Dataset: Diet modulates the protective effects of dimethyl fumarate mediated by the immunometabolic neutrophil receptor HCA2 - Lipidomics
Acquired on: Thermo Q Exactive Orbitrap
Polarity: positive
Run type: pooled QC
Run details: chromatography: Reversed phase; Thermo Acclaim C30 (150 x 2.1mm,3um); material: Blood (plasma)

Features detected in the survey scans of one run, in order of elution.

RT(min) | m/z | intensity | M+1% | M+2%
16.05 | 996.7410 | 3.4e5 | 73 | -
16.05 | 1044.6193 | 3.2e5 | 53 | -
16.05 | 1017.6002 | 3.1e5 | 57 | 36
16.05 | 824.1687 | 2.9e5 | - | -
16.05 | 923.5914 | 2.8e5 | 47 | -
16.05 | 590.5873 | 2.6e5 | 44 | -
16.05 | 1112.6071 | 2.4e5 | 58 | -
16.09 | 1443.4022 | 1.2e6 | 129 | 101
16.09 | 1442.4016 | 8.2e5 | - | -
16.09 | 1163.6052 | 5.8e5 | 58 | 25
16.09 | 964.7371 | 5.2e5 | 71 | -
16.09 | 904.7145 | 4.5e5 | 44 | -
16.09 | 801.6244 | 4.4e5 | 43 | -
16.09 | 517.4612 | 3.3e5 | - | -
16.09 | 949.6128 | 3.0e5 | 57 | 47
16.11 | 830.6635 | 7.0e5 | - | -
16.11 | 827.6706 | 3.6e5 | - | -
16.14 | 829.2667 | 1.2e6 | 77 | 73
16.14 | 874.3232 | 3.4e5 | 73 | 60
16.14 | 888.3176 | 2.6e5 | 84 | 67
16.14 | 847.2096 | 2.5e5 | - | -
16.21 | 832.6197 | 5.6e5 | 55 | -
16.24 | 915.7053 | 1.1e6 | 64 | -
16.24 | 669.6179 | 4.8e5 | 44 | -
16.24 | 854.6005 | 3.3e5 | 54 | -
16.28 | 780.6699 | 6.7e6 | 53 | 15
16.28 | 618.6177 | 2.8e6 | 43 | 13
16.28 | 810.6366 | 2.3e6 | 53 | 11
16.28 | 671.5571 | 2.2e6 | 47 | -
16.28 | 619.5257 | 1.5e6 | 40 | -
16.28 | 876.6821 | 1.2e6 | 62 | -
16.28 | 737.5689 | 1.0e6 | 40 | -
16.28 | 429.3721 | 5.2e5 | - | -
16.28 | 600.6064 | 4.6e5 | 43 | -
16.28 | 888.6480 | 3.9e5 | - | -
16.28 | 875.7116 | 3.3e5 | - | -
16.32 | 798.6807 | 5.5e6 | 55 | 17
16.32 | 1258.0743 | 2.2e6 | 83 | 42
16.32 | 1459.2077 | 2.1e6 | 98 | 45
16.32 | 1310.1019 | 1.9e6 | 88 | -
16.32 | 830.7057 | 1.8e6 | 53 | 23
16.32 | 668.6520 | 1.5e6 | 55 | -
16.32 | 631.5638 | 1.3e6 | 48 | -
16.32 | 666.6011 | 1.1e6 | 45 | -
16.32 | 784.6194 | 1.0e6 | 59 | -
16.32 | 732.6136 | 8.5e5 | 44 | -
16.32 | 579.5324 | 6.6e5 | 40 | -
16.32 | 780.5860 | 5.0e5 | - | -
16.32 | 616.6020 | 4.9e5 | - | -
16.32 | 910.7534 | 3.5e5 | 42 | -
16.32 | 806.6009 | 3.1e5 | - | -
16.32 | 634.6113 | 2.9e5 | 57 | -
16.32 | 650.6442 | 2.9e5 | - | -
16.32 | 802.5693 | 2.6e5 | - | -
16.34 | 1316.0562 | 4.9e6 | 96 | 52
16.34 | 1284.0892 | 3.6e6 | 87 | 40
16.34 | 729.5232 | 3.5e6 | 44 | 13
16.34 | 697.6062 | 3.4e6 | - | -
16.34 | 698.6008 | 2.3e6 | 27 | 10
16.34 | 605.5482 | 2.0e6 | 53 | -
16.34 | 645.5427 | 1.9e6 | 47 | 12
16.34 | 834.6356 | 1.6e6 | 53 | -
16.34 | 758.6039 | 1.5e6 | 57 | -
16.34 | 850.6647 | 1.4e6 | 49 | -
16.34 | 1301.2466 | 1.1e6 | - | -
16.34 | 797.5088 | 1.1e6 | 35 | -
16.34 | 880.6745 | 8.8e5 | 71 | -
16.34 | 933.4867 | 8.4e5 | 48 | -
16.34 | 325.0164 | 6.4e5 | - | -
16.34 | 1300.2897 | 5.3e5 | 99 | -
16.34 | 325.2673 | 5.1e5 | - | -
16.34 | 670.5929 | 4.7e5 | - | -
16.34 | 947.5011 | 4.3e5 | - | -
16.34 | 856.6164 | 3.7e5 | - | -
16.34 | 636.6287 | 3.5e5 | - | -
16.34 | 712.6427 | 3.4e5 | - | -
16.34 | 743.5377 | 3.2e5 | - | -
16.34 | 773.5505 | 2.9e5 | - | -
16.39 | 411.3454 | 5.3e6 | 24 | -
16.39 | 878.6973 | 5.1e6 | 52 | 12
16.39 | 827.6986 | 2.1e6 | - | -
16.39 | 776.6506 | 2.0e6 | 53 | 16
16.39 | 656.5358 | 2.0e6 | - | -
16.39 | 661.4891 | 1.5e6 | 43 | -
16.39 | 640.5853 | 1.3e6 | 34 | -
16.39 | 746.5114 | 9.6e5 | 56 | -
16.39 | 865.4978 | 9.5e5 | 73 | -
16.39 | 698.6287 | 9.2e5 | 45 | -
16.39 | 1368.0667 | 8.8e5 | 83 | -
16.39 | 719.4947 | 7.1e5 | - | -
16.39 | 786.6343 | 5.8e5 | - | -
16.39 | 900.6788 | 5.3e5 | 67 | -
16.39 | 1001.4710 | 4.5e5 | - | -
16.39 | 855.4693 | 2.6e5 | - | -
16.39 | 645.6165 | 2.5e5 | - | -
16.44 | 1216.0641 | 1.5e6 | 77 | 27
16.44 | 1242.0771 | 1.0e6 | 84 | 43
16.44 | 603.5310 | 7.2e5 | 32 | -
16.44 | 998.7559 | 6.1e5 | 45 | -
16.48 | 1326.0999 | 4.8e6 | 87 | 39
16.48 | 808.6198 | 1.5e6 | 60 | -
16.48 | 576.5346 | 1.1e6 | 41 | -
16.48 | 980.2774 | 1.1e6 | - | -
16.48 | 577.5161 | 1.0e6 | 39 | -
16.48 | 983.2764 | 6.4e5 | 52 | -
16.48 | 913.6888 | 4.1e5 | - | -
16.48 | 908.7327 | 3.6e5 | - | -
16.48 | 580.6025 | 2.9e5 | - | -
16.52 | 802.6658 | 6.7e6 | 53 | 15
16.52 | 465.3934 | 1.2e6 | 33 | -
16.52 | 493.4244 | 8.0e5 | 35 | -
16.52 | 711.6305 | 3.6e5 | - | -
16.52 | 734.6045 | 3.0e5 | - | -
16.55 | 687.5529 | 1.1e7 | 45 | 11
16.55 | 648.6294 | 1.1e7 | 47 | 11
16.55 | 682.5974 | 1.0e7 | 46 | -
16.55 | 1309.1597 | 9.4e6 | 90 | 39
16.55 | 1335.1753 | 2.8e6 | 94 | 44
16.55 | 1318.2333 | 2.8e6 | 93 | 41
16.55 | 612.6077 | 2.4e6 | 46 | 10
16.55 | 495.4408 | 2.0e6 | 38 | 6
16.55 | 841.7168 | 1.7e6 | 57 | 16
16.55 | 619.6023 | 1.1e6 | 42 | 10
16.55 | 836.6510 | 9.7e5 | - | -
16.55 | 824.6477 | 8.1e5 | - | -
16.55 | 1022.7573 | 6.9e5 | 58 | -
16.55 | 686.5847 | 6.7e5 | - | -
16.55 | 707.6786 | 3.9e5 | 41 | -
16.55 | 706.6813 | 3.7e5 | - | -
16.55 | 264.2681 | 3.2e5 | - | -
16.55 | 738.5992 | 2.9e5 | - | -
16.60 | 760.6212 | 3.5e6 | 47 | 13
16.60 | 521.4567 | 1.4e6 | 34 | -
16.60 | 856.6758 | 1.3e6 | 61 | 19
16.60 | 703.5273 | 9.3e5 | 49 | 15
16.60 | 782.6038 | 8.0e5 | 51 | -
16.60 | 804.5859 | 6.2e5 | 45 | -
16.60 | 383.3150 | 4.4e5 | - | -
16.60 | 810.6819 | 4.1e5 | 56 | -
16.60 | 1225.1395 | 2.7e5 | 99 | -
16.62 | 749.5482 | 3.5e6 | 52 | 15
16.62 | 744.5929 | 1.6e6 | 54 | -
16.62 | 727.5663 | 1.4e6 | 62 | 19
16.62 | 803.7005 | 1.1e6 | 54 | 16
16.62 | 1353.1209 | 4.2e5 | - | -
16.62 | 765.5218 | 2.4e5 | - | -
16.66 | 852.6835 | 5.1e6 | 54 | -
16.66 | 1516.4215 | 8.3e5 | 133 | -
16.66 | 1361.1923 | 5.4e5 | - | -
16.70 | 713.5688 | 1.2e7 | 47 | 12
16.70 | 708.6135 | 8.4e6 | 47 | 12
16.70 | 654.6396 | 3.0e6 | 46 | 10
16.70 | 676.6211 | 2.8e6 | 44 | -
16.70 | 870.6938 | 1.8e6 | 51 | 15
16.70 | 519.4405 | 1.7e6 | 39 | -
16.70 | 729.5437 | 1.1e6 | 53 | -
16.70 | 491.4091 | 9.5e5 | - | -
16.70 | 911.7288 | 8.5e5 | - | -
16.70 | 1000.7693 | 5.5e5 | 58 | -
16.70 | 736.6455 | 4.8e5 | - | -
16.70 | 636.6282 | 4.6e5 | - | -
16.75 | 604.6022 | 7.3e6 | 45 | 10
16.75 | 622.6129 | 3.9e6 | 41 | 10
16.75 | 1459.2875 | 2.7e6 | 95 | 53
16.75 | 818.6635 | 1.6e6 | 52 | 20
16.75 | 810.6383 | 1.4e6 | 67 | -
16.75 | 937.7453 | 1.1e6 | 64 | 20
16.75 | 586.5913 | 9.8e5 | 33 | -
16.75 | 919.6873 | 9.0e5 | 39 | -
16.75 | 874.6664 | 8.9e5 | 61 | -
16.75 | 895.6399 | 8.3e5 | 75 | 40
16.75 | 987.6737 | 7.7e5 | 51 | -
16.75 | 1177.6198 | 7.7e5 | 69 | 21
16.75 | 1528.2625 | 5.9e5 | 106 | -
16.75 | 784.6205 | 4.3e5 | - | -
16.75 | 1245.6069 | 4.2e5 | - | -
16.75 | 1126.6223 | 3.5e5 | 60 | -
16.75 | 1191.6352 | 3.2e5 | 53 | -
16.75 | 892.6727 | 3.1e5 | 56 | -
16.75 | 1099.6027 | 3.0e5 | 50 | -
16.75 | 669.6175 | 3.0e5 | - | -
16.75 | 772.6579 | 2.9e5 | - | -
16.79 | 905.6692 | 1.2e7 | 51 | 15
16.79 | 1652.3741 | 3.7e6 | 100 | 56
16.79 | 973.6569 | 3.3e6 | 57 | 18
16.79 | 877.7270 | 2.7e6 | 57 | 16
16.79 | 1041.6448 | 2.2e6 | 58 | 16
16.79 | 912.7673 | 1.8e6 | 65 | -
16.79 | 1109.6324 | 1.4e6 | 56 | 26
16.79 | 922.6591 | 1.3e6 | 56 | 16
16.79 | 1630.3921 | 1.3e6 | 105 | -
16.79 | 838.1829 | 9.5e5 | - | -
16.79 | 1732.4146 | 9.4e5 | 109 | 60
16.79 | 1279.5224 | 9.4e5 | - | -
16.79 | 853.6537 | 9.0e5 | 69 | -
16.79 | 778.6081 | 8.0e5 | 39 | -
16.79 | 1245.0281 | 7.8e5 | 169 | -
16.79 | 1024.7718 | 7.7e5 | 78 | -
16.79 | 937.6064 | 5.7e5 | - | -
16.79 | 1055.6605 | 5.7e5 | 54 | -
